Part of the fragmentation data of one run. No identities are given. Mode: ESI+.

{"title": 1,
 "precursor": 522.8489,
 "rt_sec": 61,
 "masses": [90.9855, 158.9654, 173.1893, 184.8849, 206.9860, 223.2558, 226.9510, 246.9911, 252.8814, 264.2662, 270.3133, 271.3194, 362.9348, 364.9543, 438.1880, 442.3044, 476.5452, 477.5665, 484.7636, 488.3362, 488.8640, 494.2061, 503.1816, 515.3589, 520.4469, 520.5121, 520.5852, 521.3373],
 "heights": [23, 26, 21, 21, 23, 28, 27, 21, 23, 41, 100, 45, 23, 27, 27, 24, 29, 24, 25, 29, 23, 32, 22, 23, 37, 22, 26, 23]}

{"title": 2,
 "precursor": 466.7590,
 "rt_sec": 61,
 "masses": [212.1216, 226.9460, 242.2820, 244.2874, 257.1342, 262.9158, 288.9205, 294.9337, 302.1740, 329.1046, 331.0820, 336.9293, 362.9249, 386.1717, 389.8402, 393.2853, 406.1620, 414.4125, 414.8739, 430.9173, 435.9044, 438.8005, 464.3796],
 "heights": [17, 100, 20, 16, 15, 18, 15, 13, 18, 17, 16, 18, 20, 16, 18, 19, 20, 15, 16, 23, 19, 20, 11]}

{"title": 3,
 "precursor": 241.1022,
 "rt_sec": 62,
 "masses": [116.9758, 120.0778, 123.0790, 130.9626, 134.9757, 145.9915, 147.9526, 162.9725, 163.9716, 164.9698, 168.9343, 169.9677, 174.0464, 178.9631, 180.9833, 181.9836, 182.9835, 185.9480, 187.0839, 198.9936, 199.9586, 202.9465, 204.0023, 212.9597, 212.9858, 221.9434, 222.1006, 223.1040],
 "heights": [5, 4, 4, 4, 4, 4, 4, 100, 13, 6, 4, 4, 4, 4, 30, 5, 7, 4, 4, 4, 4, 4, 3, 5, 4, 5, 4, 3]}

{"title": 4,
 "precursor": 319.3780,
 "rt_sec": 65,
 "masses": [86.8728, 118.9793, 120.8531, 126.9118, 134.9848, 135.9505, 152.9853, 162.9719, 163.9713, 166.0452, 180.9828, 181.9918, 194.9485, 199.0370, 202.9580, 204.0081, 209.8729, 210.9841, 220.0741, 232.9557, 240.8414, 240.9863, 241.9959, 242.9789, 260.9964, 285.2349, 300.1401, 317.1517],
 "heights": [4, 4, 5, 4, 4, 6, 4, 100, 6, 4, 15, 4, 5, 6, 6, 4, 4, 5, 5, 4, 5, 36, 6, 8, 5, 5, 5, 4]}

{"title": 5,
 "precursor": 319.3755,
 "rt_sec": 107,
 "masses": [101.0188, 104.9745, 139.8484, 146.0019, 147.9582, 162.9730, 163.9745, 164.9684, 169.1292, 180.9827, 181.9904, 190.9722, 195.1078, 198.9924, 204.9566, 208.9611, 210.9995, 238.9626, 240.9863, 241.0618, 241.9912, 242.9883, 257.0140, 258.9961, 260.9984, 280.0712, 302.8708, 317.2020],
 "heights": [6, 5, 5, 6, 6, 93, 8, 8, 5, 35, 6, 5, 6, 17, 5, 6, 5, 5, 100, 5, 5, 10, 5, 12, 5, 5, 5, 5]}

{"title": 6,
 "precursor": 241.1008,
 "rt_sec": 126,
 "masses": [97.9942, 118.8824, 130.0747, 135.9490, 145.1019, 148.0431, 155.1051, 155.9835, 159.9522, 162.9717, 164.9719, 171.8991, 180.9368, 180.9828, 182.9830, 186.1392, 197.0193, 198.9624, 198.9904, 199.9628, 203.0584, 203.9724, 210.9218, 220.9353, 222.8707, 224.9370, 225.1997, 227.0248],
 "heights": [7, 7, 6, 5, 9, 9, 5, 5, 5, 100, 10, 7, 5, 27, 7, 7, 7, 8, 5, 6, 5, 6, 6, 5, 6, 6, 6, 6]}

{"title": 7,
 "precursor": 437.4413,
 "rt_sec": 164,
 "masses": [181.0150, 184.1337, 185.1124, 196.9474, 203.0962, 214.9904, 220.9330, 224.9168, 227.0855, 268.0590, 289.1490, 298.8618, 299.0545, 302.1836, 316.0076, 328.0111, 333.1047, 336.0636, 348.1306, 361.1549, 362.8016, 364.1179, 372.9260, 397.4073, 421.1301, 429.0889, 434.2854, 435.2203],
 "heights": [49, 36, 39, 46, 40, 33, 42, 41, 33, 100, 33, 35, 36, 34, 34, 36, 33, 33, 45, 39, 36, 41, 40, 35, 34, 36, 33, 40]}

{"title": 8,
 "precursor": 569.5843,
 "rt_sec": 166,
 "masses": [164.1036, 191.0800, 214.0605, 221.0155, 263.1340, 268.0576, 302.3734, 325.1588, 326.1358, 345.3919, 369.2114, 394.1331, 398.1528, 434.0112, 435.0107, 449.1213, 451.3463, 455.2903, 459.0128, 465.0862, 468.1335, 484.1559, 530.5647, 538.7079, 547.1040, 548.0911, 551.8054, 567.8114],
 "heights": [54, 70, 54, 54, 59, 100, 54, 91, 58, 70, 56, 54, 74, 61, 57, 54, 70, 70, 59, 67, 78, 68, 64, 70, 64, 57, 63, 68]}

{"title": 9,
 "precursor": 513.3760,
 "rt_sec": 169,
 "masses": [98.9736, 137.0346, 152.0843, 161.0210, 182.0922, 197.9925, 209.0909, 235.1123, 256.0966, 256.9825, 268.0601, 269.0617, 270.0584, 283.0666, 320.9387, 333.0855, 349.0582, 369.1420, 371.1556, 396.1299, 410.0634, 414.2200, 415.1560, 425.0702, 438.8614, 466.1975, 498.1136, 510.2029],
 "heights": [7, 7, 9, 8, 7, 9, 7, 6, 8, 6, 100, 26, 18, 6, 6, 6, 7, 8, 8, 7, 7, 7, 8, 6, 8, 6, 9, 6]}

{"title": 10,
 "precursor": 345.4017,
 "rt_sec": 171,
 "masses": [120.0872, 128.1058, 140.1028, 148.1351, 155.1047, 162.0493, 172.1321, 173.1331, 181.1000, 183.0896, 190.1413, 191.1450, 200.1262, 201.1222, 214.1423, 232.1534, 233.1576, 254.0436, 254.1705, 268.0605, 280.0149, 282.1299, 285.2173, 286.2152, 295.1061, 303.2215, 313.2148, 343.1266],
 "heights": [6, 9, 9, 5, 9, 8, 16, 13, 6, 6, 8, 6, 17, 9, 6, 100, 15, 6, 5, 13, 6, 5, 16, 10, 7, 12, 6, 6]}

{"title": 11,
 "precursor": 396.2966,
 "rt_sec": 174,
 "masses": [148.0795, 203.0776, 207.0961, 211.9992, 241.9774, 253.1596, 257.0431, 295.1472, 309.8925, 316.0667, 317.2705, 318.0981, 322.0446, 325.0976, 325.1515, 330.0999, 334.0739, 350.1855, 352.0385, 358.1199, 360.1788, 364.0750, 375.1298, 375.1718, 377.1982, 379.1988, 394.1806, 394.2786],
 "heights": [53, 65, 100, 80, 48, 52, 52, 52, 59, 57, 52, 50, 56, 53, 61, 48, 50, 50, 50, 50, 68, 48, 52, 50, 75, 50, 78, 54]}

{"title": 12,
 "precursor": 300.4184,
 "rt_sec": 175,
 "masses": [100.1117, 124.1152, 140.1450, 156.1105, 162.9726, 181.0040, 184.0335, 190.9205, 191.0855, 192.1128, 195.1112, 205.9611, 222.1439, 228.0215, 234.0825, 242.1419, 252.1227, 255.1214, 261.0112, 262.2245, 263.0809, 263.7311, 272.2358, 282.2474, 285.1273, 289.0842, 298.1233, 298.3078],
 "heights": [97, 47, 91, 43, 100, 43, 48, 48, 55, 42, 47, 46, 51, 59, 58, 46, 72, 53, 56, 49, 68, 48, 44, 45, 54, 53, 60, 53]}

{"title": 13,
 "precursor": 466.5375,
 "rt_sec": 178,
 "masses": [134.0628, 147.1139, 175.1101, 199.1445, 209.1288, 213.1634, 241.1963, 279.2053, 337.2510, 338.2509, 346.6579, 349.1805, 357.1236, 377.1663, 382.0023, 389.0598, 397.1253, 405.1553, 412.2829, 413.2867, 414.2836, 430.2926, 431.2954, 432.3755, 444.1721, 448.3012, 449.3073, 453.1872],
 "heights": [6, 6, 6, 6, 11, 6, 7, 6, 22, 15, 6, 8, 6, 6, 6, 6, 6, 7, 100, 42, 7, 57, 24, 7, 6, 28, 16, 6]}

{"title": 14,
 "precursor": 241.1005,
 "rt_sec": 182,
 "masses": [113.9619, 140.1439, 147.9125, 162.0883, 162.9720, 163.9694, 164.9717, 165.9719, 166.9731, 172.0583, 177.2304, 178.0180, 180.7870, 180.9830, 182.9742, 184.0737, 185.0793, 188.9541, 199.0887, 205.0538, 208.0535, 220.9785, 226.1473, 228.0123, 229.0500, 233.0179, 239.1260, 239.1783],
 "heights": [4, 4, 3, 3, 100, 7, 6, 3, 4, 4, 5, 4, 5, 31, 5, 4, 3, 4, 4, 4, 3, 5, 4, 4, 3, 3, 3, 3]}

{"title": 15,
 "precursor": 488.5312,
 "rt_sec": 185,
 "masses": [99.9856, 107.0745, 121.0288, 145.0946, 147.1221, 156.0381, 190.9421, 208.0993, 331.0802, 336.1427, 388.3077, 390.1252, 395.2444, 413.2653, 414.2678, 424.2375, 430.3288, 431.2952, 432.2999, 438.6736, 449.2014, 450.7283, 452.2715, 467.7021, 470.2919, 471.2946, 472.7546, 477.2907],
 "heights": [22, 22, 24, 24, 24, 25, 21, 22, 21, 25, 21, 23, 33, 100, 27, 22, 25, 33, 21, 21, 24, 22, 29, 22, 78, 21, 25, 23]}

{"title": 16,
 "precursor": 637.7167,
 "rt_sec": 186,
 "masses": [179.1133, 212.0126, 219.0905, 225.1130, 243.0432, 271.1464, 294.1703, 295.0719, 299.1532, 324.1188, 335.2021, 346.1237, 353.1816, 365.1843, 381.8224, 382.1490, 398.1440, 410.0812, 425.0822, 430.1046, 510.3330, 528.4894, 539.0855, 619.3436, 621.2763, 622.3232, 635.0583, 635.3934],
 "heights": [63, 73, 62, 69, 68, 72, 70, 59, 69, 63, 62, 61, 61, 72, 66, 58, 65, 68, 61, 100, 66, 85, 73, 63, 59, 65, 83, 68]}

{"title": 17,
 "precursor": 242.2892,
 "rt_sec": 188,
 "masses": [94.0153, 95.0134, 105.0672, 113.0969, 114.0533, 123.0067, 124.0441, 162.9724, 163.1259, 163.9771, 164.0982, 164.9651, 166.9601, 167.0399, 168.9949, 180.9826, 181.9971, 182.9685, 187.0007, 187.1069, 191.0631, 198.9977, 201.0841, 212.0937, 222.0842, 223.1322, 225.8690, 227.1297],
 "heights": [4, 5, 4, 5, 5, 4, 5, 100, 5, 6, 4, 8, 6, 4, 5, 32, 5, 4, 4, 5, 5, 5, 5, 5, 4, 4, 4, 4]}

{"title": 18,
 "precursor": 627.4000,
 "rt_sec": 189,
 "masses": [141.0299, 172.0105, 175.0544, 178.0277, 183.0869, 196.0401, 204.9568, 208.0936, 214.0496, 242.1774, 245.1977, 248.0725, 264.1550, 312.1382, 324.1770, 325.1798, 326.1747, 341.1187, 351.2735, 393.2306, 401.2194, 416.0563, 416.0929, 428.1688, 463.2591, 537.2208, 588.3260, 624.2408],
 "heights": [6, 7, 6, 10, 8, 37, 7, 7, 11, 19, 7, 6, 29, 7, 100, 29, 15, 7, 7, 6, 7, 9, 7, 6, 6, 6, 6, 6]}

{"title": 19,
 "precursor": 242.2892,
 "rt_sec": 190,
 "masses": [83.8694, 95.0813, 111.0767, 112.1109, 113.0588, 123.1173, 130.0089, 138.9887, 140.1060, 141.1457, 142.0454, 149.1345, 162.9728, 163.1470, 164.9676, 166.9658, 172.1357, 180.9833, 181.0104, 181.9842, 184.9818, 185.0630, 195.0469, 198.0008, 198.9952, 215.0860, 231.1342, 236.0895],
 "heights": [7, 6, 6, 6, 6, 6, 5, 6, 8, 7, 6, 6, 100, 6, 7, 6, 9, 35, 7, 6, 7, 6, 6, 6, 9, 7, 6, 6]}

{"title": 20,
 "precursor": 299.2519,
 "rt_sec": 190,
 "masses": [95.0918, 100.9309, 115.8538, 121.0639, 127.0269, 140.1049, 149.0884, 155.1004, 158.1146, 159.0400, 172.1311, 180.9742, 182.0599, 191.0604, 200.1316, 206.0578, 210.0788, 215.0189, 219.0935, 220.9352, 230.0749, 232.1469, 242.0517, 242.1738, 251.1217, 257.2441, 260.1872, 295.0720],
 "heights": [7, 7, 6, 7, 7, 18, 6, 12, 8, 8, 12, 7, 6, 8, 16, 7, 7, 8, 7, 7, 10, 8, 9, 100, 7, 7, 12, 7]}

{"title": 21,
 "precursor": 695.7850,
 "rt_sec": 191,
 "masses": [168.0984, 175.1095, 215.0450, 246.1491, 269.1220, 288.9279, 324.1729, 325.0974, 354.7163, 384.0494, 395.2179, 405.1300, 411.1758, 465.1150, 489.3152, 494.8014, 500.5096, 505.2572, 533.2111, 559.7454, 577.0971, 585.0743, 606.7267, 611.0474, 614.4211, 619.2592, 629.1068, 647.7078],
 "heights": [72, 77, 65, 65, 75, 72, 70, 78, 70, 70, 100, 65, 70, 67, 72, 73, 85, 75, 72, 88, 70, 90, 72, 70, 70, 83, 73, 70]}

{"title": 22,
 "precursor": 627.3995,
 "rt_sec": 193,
 "masses": [100.0791, 150.0338, 172.0027, 178.0312, 190.0147, 196.0404, 211.0719, 214.0507, 216.0470, 324.1783, 378.0815, 403.1700, 414.0488, 416.0527, 420.0755, 422.0778, 438.0844, 439.0927, 442.0905, 556.6333, 557.0377, 563.1918, 591.1735, 595.3754, 602.6754, 607.2012, 610.1180, 624.3221],
 "heights": [14, 14, 21, 39, 32, 100, 14, 90, 16, 41, 16, 14, 42, 31, 34, 14, 15, 17, 14, 14, 24, 15, 15, 15, 16, 18, 15, 26]}

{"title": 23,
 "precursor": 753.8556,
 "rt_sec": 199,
 "masses": [204.0636, 210.9915, 226.9531, 255.0027, 264.9283, 293.2024, 387.1134, 439.2497, 450.0366, 460.8903, 476.2793, 487.9836, 489.2502, 490.1265, 507.2281, 507.2819, 570.2461, 608.1502, 615.1873, 619.2061, 620.9948, 660.7736, 678.9260, 687.1683, 733.9425, 737.1426, 739.5323, 751.9698],
 "heights": [96, 81, 81, 79, 77, 77, 75, 87, 79, 79, 77, 81, 92, 92, 94, 79, 77, 81, 100, 81, 92, 89, 77, 83, 83, 89, 92, 77]}

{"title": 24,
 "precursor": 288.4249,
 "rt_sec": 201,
 "masses": [102.0859, 142.1169, 144.1069, 155.0460, 158.0633, 166.0902, 181.1219, 192.0716, 200.0758, 204.1548, 205.0029, 209.1201, 212.9917, 213.0807, 218.1027, 221.0511, 231.0846, 240.1029, 240.9824, 243.2549, 243.3046, 244.2583, 245.1516, 256.9991, 257.1235, 269.1490, 273.2185, 286.3089],
 "heights": [46, 25, 26, 31, 30, 24, 33, 25, 31, 32, 24, 53, 45, 26, 25, 33, 32, 32, 31, 29, 29, 32, 25, 24, 27, 25, 26, 100]}

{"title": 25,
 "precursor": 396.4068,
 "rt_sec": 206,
 "masses": [80.0494, 94.0639, 143.0544, 162.9385, 170.0638, 180.0793, 214.0870, 226.0885, 240.1038, 241.1186, 252.8630, 267.2040, 271.9705, 278.1895, 306.1872, 312.1228, 318.1725, 322.1314, 324.1967, 325.1992, 326.1970, 333.2319, 358.1400, 376.9407, 384.7572, 389.2051, 394.0746, 394.2234],
 "heights": [7, 7, 12, 8, 7, 8, 10, 13, 27, 10, 7, 9, 7, 11, 19, 19, 7, 10, 100, 21, 10, 7, 8, 7, 8, 11, 8, 10]}

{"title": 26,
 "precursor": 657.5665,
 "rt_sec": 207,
 "masses": [78.0028, 226.9563, 298.1775, 389.1758, 393.1859, 394.2005, 407.2045, 407.2969, 436.2402, 459.2732, 513.2083, 523.1981, 523.3210, 525.2108, 526.2159, 527.2224, 535.2225, 538.4589, 542.6687, 564.3133, 570.2438, 571.2485, 572.2657, 577.6304, 586.2655, 597.2316, 598.2209, 620.7276],
 "heights": [32, 33, 39, 32, 37, 40, 32, 40, 38, 34, 97, 53, 35, 89, 46, 53, 49, 33, 32, 41, 87, 100, 40, 53, 46, 68, 62, 37]}

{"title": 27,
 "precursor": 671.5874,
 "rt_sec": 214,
 "masses": [136.0702, 229.1623, 276.1705, 300.1672, 388.9135, 434.6839, 440.2314, 474.6665, 507.1892, 509.2542, 513.2145, 514.2202, 525.2162, 527.2556, 528.2415, 535.2267, 537.2123, 540.6783, 551.1805, 558.2611, 567.7700, 570.2467, 571.2460, 572.7211, 597.2324, 600.2872, 604.1984, 668.7681],
 "heights": [25, 26, 22, 22, 24, 28, 24, 36, 23, 31, 30, 28, 53, 55, 38, 36, 36, 22, 22, 28, 25, 100, 76, 23, 28, 34, 22, 23]}

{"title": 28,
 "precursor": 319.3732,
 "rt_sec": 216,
 "masses": [101.0013, 105.0708, 145.8992, 162.9726, 163.9828, 164.9714, 180.9815, 181.9882, 182.9881, 189.9571, 201.0341, 209.1534, 231.0970, 240.9868, 242.0093, 242.9795, 244.1125, 259.0001, 269.1199, 277.0308, 278.1347, 279.9262, 301.1193, 307.1431, 308.0330, 317.1689, 317.2008],
 "heights": [8, 6, 10, 100, 6, 6, 32, 6, 9, 6, 7, 6, 8, 46, 6, 14, 9, 6, 8, 7, 7, 6, 8, 9, 6, 10, 8]}

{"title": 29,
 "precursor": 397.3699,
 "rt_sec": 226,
 "masses": [105.8943, 112.0417, 146.1035, 180.9775, 231.0787, 235.8671, 242.9231, 251.1257, 269.0055, 271.9178, 290.0089, 299.1336, 308.2179, 309.2213, 311.0714, 312.0970, 321.2569, 324.2202, 332.9811, 333.2535, 335.1158, 335.1595, 336.0234, 347.1622, 347.1956, 364.0229, 376.1258, 395.1747],
 "heights": [66, 69, 68, 81, 63, 81, 87, 63, 73, 76, 68, 71, 69, 72, 66, 93, 65, 100, 73, 87, 69, 87, 81, 68, 72, 66, 85, 72]}

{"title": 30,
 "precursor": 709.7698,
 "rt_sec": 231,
 "masses": [146.1158, 155.0389, 158.8978, 169.0603, 245.0556, 264.1136, 319.1958, 381.1792, 390.9096, 419.8903, 434.1119, 438.1893, 441.2927, 454.1927, 455.1346, 462.2597, 467.2097, 491.1417, 494.0981, 530.3141, 552.8076, 586.7776, 590.1419, 627.2003, 641.2457, 678.9075, 698.9933, 708.2244],
 "heights": [44, 38, 47, 68, 49, 43, 68, 45, 57, 53, 43, 100, 43, 40, 40, 45, 46, 45, 52, 46, 45, 41, 40, 41, 38, 46, 41, 54]}

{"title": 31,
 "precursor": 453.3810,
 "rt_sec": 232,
 "masses": [124.0025, 182.0258, 237.1127, 239.1115, 266.9082, 273.0578, 288.1181, 297.9615, 300.0430, 307.6664, 312.1676, 315.6859, 316.8891, 349.1785, 355.8731, 358.9238, 374.1761, 374.9116, 389.2034, 391.2162, 392.2086, 394.0865, 396.2026, 411.6863, 413.6912, 451.2669, 451.7108, 451.8419],
 "heights": [71, 61, 52, 54, 61, 57, 76, 51, 62, 75, 53, 68, 53, 57, 57, 54, 67, 51, 100, 57, 65, 66, 71, 54, 56, 63, 57, 52]}

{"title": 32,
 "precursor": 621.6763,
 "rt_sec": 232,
 "masses": [159.9679, 170.0811, 226.9537, 237.1127, 240.1741, 267.1260, 335.1744, 368.2112, 374.1029, 375.1813, 376.9060, 380.9070, 383.1665, 401.9263, 406.9121, 410.9801, 437.1907, 463.2462, 466.8395, 484.6674, 510.0565, 529.2695, 533.1212, 539.2161, 573.2496, 585.7414, 602.7905, 603.3574],
 "heights": [70, 92, 72, 72, 68, 70, 81, 77, 79, 85, 70, 96, 96, 77, 79, 98, 100, 70, 77, 83, 87, 75, 85, 83, 74, 96, 74, 77]}

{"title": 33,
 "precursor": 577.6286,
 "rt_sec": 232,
 "masses": [137.0630, 214.9205, 221.1346, 261.3237, 275.1562, 289.1458, 303.0040, 316.1634, 319.8820, 331.1830, 343.6679, 379.1653, 380.8604, 402.1458, 403.2318, 405.8050, 417.3171, 419.2238, 436.8331, 437.1848, 446.2972, 490.8063, 500.1870, 502.2050, 519.4825, 535.9877, 570.1857, 575.2284],
 "heights": [97, 78, 75, 89, 76, 70, 60, 98, 68, 60, 87, 83, 67, 75, 86, 71, 62, 100, 78, 65, 81, 75, 65, 73, 73, 71, 73, 71]}

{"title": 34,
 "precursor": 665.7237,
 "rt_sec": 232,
 "masses": [140.0374, 234.1805, 247.1686, 263.1700, 280.9825, 296.1610, 330.1698, 340.2166, 366.2855, 382.2751, 391.2162, 395.1537, 402.0620, 407.1810, 412.7002, 429.0685, 432.8604, 437.2021, 486.1009, 491.0796, 497.2765, 498.7241, 506.8485, 587.9780, 590.1849, 598.8400, 618.6581, 648.4504],
 "heights": [42, 45, 46, 45, 47, 40, 40, 48, 66, 47, 59, 56, 72, 53, 54, 38, 47, 100, 42, 40, 40, 48, 57, 44, 47, 40, 51, 47]}

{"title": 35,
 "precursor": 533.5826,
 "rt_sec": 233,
 "masses": [105.0341, 116.8415, 143.1390, 155.0646, 168.0989, 169.1146, 174.0299, 205.9159, 228.1575, 251.1448, 257.0537, 268.1484, 296.2125, 321.1360, 328.8732, 330.9115, 367.8944, 378.1974, 379.9523, 383.2601, 398.8965, 445.2008, 453.0609, 468.7202, 470.0825, 488.1826, 494.4453, 531.2949],
 "heights": [36, 32, 44, 100, 75, 31, 35, 32, 32, 36, 40, 48, 32, 36, 40, 32, 36, 40, 36, 35, 33, 31, 34, 40, 32, 40, 32, 37]}

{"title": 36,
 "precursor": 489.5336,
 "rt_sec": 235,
 "masses": [74.9441, 162.9792, 186.1534, 200.1210, 235.0886, 251.0880, 274.1075, 288.9256, 289.1457, 318.1051, 326.9922, 329.2845, 350.8908, 365.0945, 365.1515, 369.1891, 373.9912, 376.8518, 385.0812, 385.2530, 389.2051, 396.8998, 406.7434, 407.0444, 413.1974, 427.7546, 448.6541, 456.1135],
 "heights": [46, 47, 47, 83, 56, 49, 46, 48, 60, 56, 75, 51, 75, 62, 51, 55, 54, 48, 87, 48, 56, 52, 63, 49, 52, 59, 55, 100]}

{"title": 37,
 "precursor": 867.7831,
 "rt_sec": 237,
 "masses": [437.1903, 453.1661, 454.1700, 455.1664, 456.1678],
 "heights": [6, 100, 22, 17, 3]}

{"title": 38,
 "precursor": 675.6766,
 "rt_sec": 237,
 "masses": [200.9691, 259.0929, 269.1002, 336.1366, 347.0992, 348.8252, 358.9500, 384.2421, 394.2680, 436.1783, 437.1925, 438.1898, 439.2047, 443.0410, 460.9595, 468.7371, 477.8229, 508.2244, 513.3065, 514.3016, 521.1979, 524.2960, 565.7800, 571.3120, 606.2490, 611.2466, 614.8430, 667.2608],
 "heights": [17, 16, 16, 17, 17, 21, 16, 16, 16, 18, 100, 33, 16, 21, 20, 17, 16, 16, 36, 26, 23, 20, 19, 20, 17, 19, 17, 21]}

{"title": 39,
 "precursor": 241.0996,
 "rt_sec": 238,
 "masses": [100.1094, 121.0993, 145.0041, 159.8395, 161.9672, 162.9725, 163.0782, 163.9754, 164.9652, 169.1196, 171.0294, 172.0510, 172.0797, 180.9825, 181.1542, 187.1374, 201.1441, 203.9987, 226.1838, 227.1604, 233.9124, 234.0555, 239.1568],
 "heights": [14, 8, 6, 7, 6, 100, 9, 8, 5, 8, 6, 7, 6, 23, 6, 8, 6, 6, 8, 8, 7, 7, 14]}

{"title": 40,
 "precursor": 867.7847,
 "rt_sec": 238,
 "masses": [164.0987, 171.1075, 221.8004, 241.1031, 314.1498, 318.0517, 376.7011, 379.2000, 432.2064, 436.3154, 437.1889, 453.1665, 454.1676, 455.1664, 458.1230, 467.1876, 501.1841, 515.8109, 532.2947, 566.8028, 602.1016, 615.7955, 732.7638, 735.2813, 736.4688, 745.4162, 789.6548, 865.4648],
 "heights": [5, 3, 3, 4, 3, 3, 4, 4, 5, 3, 5, 100, 30, 14, 4, 4, 3, 3, 4, 3, 4, 4, 4, 3, 4, 3, 4, 4]}

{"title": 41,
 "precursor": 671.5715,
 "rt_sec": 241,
 "masses": [214.1252, 248.1177, 267.1100, 286.2134, 329.2664, 337.1119, 380.2398, 382.1939, 403.6519, 433.6727, 437.2976, 455.2494, 462.8590, 494.2496, 500.1431, 510.2189, 513.3076, 528.2458, 537.2051, 545.2271, 574.2797, 583.1638, 586.2474, 596.2677, 599.2670, 608.0199, 613.2810, 669.3522],
 "heights": [61, 82, 65, 67, 71, 70, 62, 86, 61, 91, 59, 56, 89, 62, 70, 67, 100, 62, 56, 65, 59, 59, 68, 64, 64, 61, 77, 76]}

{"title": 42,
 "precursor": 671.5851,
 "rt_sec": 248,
 "masses": [134.0969, 135.0511, 206.9942, 257.1085, 395.0993, 428.1057, 441.2224, 524.2362, 525.2480, 526.2560, 526.7790, 530.9888, 536.1871, 542.2769, 553.2420, 554.2403, 555.2395, 568.0652, 584.2655, 597.2396, 601.8788, 623.1566, 636.2833, 653.2490, 668.2809, 669.2359, 669.3306, 669.8970],
 "heights": [22, 18, 19, 18, 24, 19, 18, 29, 45, 24, 18, 18, 19, 21, 100, 40, 34, 20, 34, 25, 23, 18, 22, 26, 18, 34, 20, 20]}

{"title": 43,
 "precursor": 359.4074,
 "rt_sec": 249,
 "masses": [129.9847, 137.0587, 149.0966, 162.9771, 186.1431, 188.1028, 201.0036, 212.9972, 214.8423, 219.0272, 226.9452, 251.1138, 251.1580, 277.9263, 279.0287, 279.1926, 279.9968, 280.2177, 283.9896, 289.1261, 290.1183, 299.1035, 303.7568, 304.9509, 306.1299, 342.1175, 342.2537, 357.2025],
 "heights": [17, 22, 21, 18, 21, 20, 19, 19, 19, 19, 17, 48, 25, 20, 19, 20, 19, 21, 20, 22, 19, 21, 22, 20, 23, 19, 26, 100]}

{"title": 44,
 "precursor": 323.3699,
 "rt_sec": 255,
 "masses": [101.0596, 121.0297, 129.0677, 131.0053, 140.1014, 147.0749, 151.9406, 162.9695, 164.9682, 166.8636, 179.9597, 215.1108, 232.1000, 241.8892, 246.0819, 247.0035, 253.1106, 260.1068, 263.1972, 269.0489, 277.1740, 285.2703, 292.9007, 305.2050, 306.2116, 319.8758, 321.1704, 321.2024],
 "heights": [36, 29, 43, 32, 36, 36, 40, 28, 35, 40, 34, 33, 29, 40, 28, 32, 29, 32, 35, 32, 32, 29, 29, 100, 38, 35, 38, 49]}

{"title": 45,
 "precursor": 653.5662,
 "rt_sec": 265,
 "masses": [163.0562, 182.0401, 211.1000, 274.0991, 307.2179, 334.1969, 371.2469, 410.2402, 448.8208, 475.1544, 492.1673, 502.7203, 506.3987, 507.2033, 510.8457, 514.4995, 523.2000, 525.2030, 551.2251, 552.2288, 553.2422, 553.7834, 561.2184, 565.6790, 572.7238, 604.6268, 605.6988, 605.7968],
 "heights": [60, 69, 69, 54, 67, 67, 69, 58, 53, 57, 57, 74, 72, 93, 60, 60, 88, 65, 57, 100, 83, 63, 53, 57, 56, 58, 57, 58]}

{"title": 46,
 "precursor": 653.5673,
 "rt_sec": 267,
 "masses": [107.9688, 184.0671, 283.0520, 305.2330, 360.2081, 409.7000, 462.2399, 464.2441, 492.9928, 494.2228, 507.1975, 507.3256, 508.2101, 517.2175, 518.2429, 523.1994, 524.2019, 525.2013, 535.2272, 552.2374, 553.2401, 568.7731, 592.2581, 609.2980, 619.7103, 620.6964, 624.2360, 626.6892],
 "heights": [18, 19, 19, 19, 19, 18, 30, 18, 21, 25, 32, 23, 22, 26, 27, 100, 26, 28, 23, 35, 28, 19, 19, 19, 23, 20, 20, 18]}

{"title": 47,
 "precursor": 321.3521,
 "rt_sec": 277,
 "masses": [133.0655, 161.0551, 162.9755, 180.9837, 188.1277, 198.9892, 210.9032, 219.0865, 232.9195, 240.9935, 241.9917, 243.9892, 244.9785, 246.1915, 258.9916, 261.1843, 275.0319, 275.8806, 289.1729, 302.1296, 305.2017, 319.1752, 319.2242],
 "heights": [48, 34, 100, 31, 38, 27, 28, 29, 27, 57, 38, 33, 47, 30, 29, 62, 44, 32, 52, 28, 32, 45, 100]}

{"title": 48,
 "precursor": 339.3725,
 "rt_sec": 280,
 "masses": [112.0119, 125.0265, 149.0907, 150.0995, 164.1122, 165.0879, 166.0928, 167.0662, 181.0820, 186.1488, 195.0956, 196.1026, 225.1081, 231.0963, 237.1093, 238.1130, 240.1041, 269.1275, 279.1943, 289.0995, 293.0747, 295.2213, 305.2065, 307.1897, 321.1967, 321.2320, 337.1073, 337.2333],
 "heights": [33, 6, 9, 7, 7, 16, 12, 10, 13, 7, 10, 24, 9, 7, 100, 34, 6, 7, 17, 7, 6, 6, 6, 12, 15, 8, 14, 14]}

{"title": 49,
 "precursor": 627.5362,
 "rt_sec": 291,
 "masses": [105.0656, 122.0482, 162.0547, 191.0682, 198.0621, 212.0742, 220.9284, 297.2397, 404.1987, 414.0630, 442.9026, 465.2241, 472.9553, 511.2025, 533.2128, 535.1952, 539.2218, 539.7485, 540.2299, 541.2936, 551.2162, 552.2225, 565.2472, 566.2535, 568.2314, 569.6632, 583.2562, 585.2594],
 "heights": [21, 22, 20, 22, 22, 29, 25, 22, 22, 23, 24, 23, 22, 21, 32, 22, 22, 27, 50, 21, 31, 26, 22, 31, 56, 22, 100, 22]}

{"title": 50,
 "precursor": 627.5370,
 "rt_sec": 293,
 "masses": [212.0833, 218.9196, 226.1111, 424.9072, 441.2544, 453.3698, 477.4795, 486.6712, 488.1868, 490.2703, 504.2358, 505.2172, 523.2379, 533.2191, 533.2747, 539.2263, 540.2362, 551.2217, 554.2509, 557.2559, 568.2321, 569.2332, 583.2543, 584.2540, 609.2369, 612.2277, 617.7482, 619.2179],
 "heights": [37, 28, 28, 40, 26, 30, 31, 26, 26, 25, 39, 32, 30, 70, 30, 25, 70, 37, 31, 25, 100, 75, 94, 35, 28, 48, 32, 32]}

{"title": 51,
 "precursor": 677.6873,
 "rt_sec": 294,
 "masses": [158.9651, 226.9467, 240.1301, 264.0834, 331.2837, 344.0916, 347.2435, 365.0865, 437.1971, 498.1466, 515.3200, 516.3207, 544.1633, 545.1339, 556.8193, 565.2177, 580.7409, 582.2269, 597.4780, 615.6731, 620.7639, 631.9083, 633.9708, 649.7895, 659.7739, 664.4997, 668.7174, 674.8597],
 "heights": [42, 54, 44, 43, 51, 40, 46, 42, 56, 46, 100, 63, 40, 44, 42, 52, 57, 41, 41, 46, 52, 44, 40, 41, 45, 45, 45, 47]}

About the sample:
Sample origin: Cyanobacteria
Acquired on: maXis
Preparation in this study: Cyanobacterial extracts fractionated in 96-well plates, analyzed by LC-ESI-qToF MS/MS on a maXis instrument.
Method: LC-ESI-qToF MS/MS, maXis
Title: Cyanobacteria
Repository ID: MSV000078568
